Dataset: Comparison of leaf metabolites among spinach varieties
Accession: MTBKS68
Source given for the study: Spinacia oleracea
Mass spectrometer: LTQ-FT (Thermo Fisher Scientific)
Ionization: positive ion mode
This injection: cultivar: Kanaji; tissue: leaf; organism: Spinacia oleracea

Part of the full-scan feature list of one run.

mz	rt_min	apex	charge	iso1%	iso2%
553.260	32.93	1.4e4	-	-	-
1120.725	32.93	8.8e3	-	-	-
681.144	32.96	4.2e4	-	-	-
993.955	32.96	1.4e4	-	-	-
224.185	32.96	1.3e4	-	-	-
541.280	33.03	2.4e4	-	-	-
810.899	33.03	1.6e4	-	-	-
235.165	33.03	1.2e4	-	-	-
376.045	33.03	4.7e3	-	-	-
377.041	33.07	4.3e4	-	-	-
266.232	33.07	3.3e4	-	-	-
993.755	33.07	2.0e4	-	-	-
449.266	33.07	1.6e4	-	-	-
189.018	33.07	8.9e3	-	-	-
1139.648	33.11	1.4e4	1	65	-
188.019	33.11	1.1e4	-	-	-
304.636	33.11	4.3e3	-	-	-
1103.699	33.14	8.9e3	-	-	-
541.614	33.14	8.6e3	-	-	-
235.183	33.18	4.5e3	-	-	-
376.042	33.21	1.8e4	-	-	-
609.261	33.21	1.3e4	1	33	-
143.118	33.25	6.1e3	-	-	-
324.207	33.25	5.6e3	-	-	-
359.076	33.28	1.1e4	-	-	-
394.339	33.28	1.0e4	-	-	-
540.600	33.28	8.1e3	-	-	-
651.133	33.32	3.2e4	-	-	-
541.280	33.32	2.4e4	-	-	-
609.265	33.32	1.3e4	-	-	-
249.206	33.32	1.3e4	-	-	-
235.165	33.32	7.5e3	-	-	-
347.076	33.32	7.0e3	-	-	-
811.436	33.32	5.8e3	-	-	-
228.268	33.35	1.1e4	-	-	-
405.208	33.35	6.4e3	-	-	-
266.232	33.38	3.1e4	-	-	-
810.933	33.41	7.8e3	-	-	-
810.449	33.41	4.0e3	2	116	-
236.184	33.45	3.3e4	-	-	-
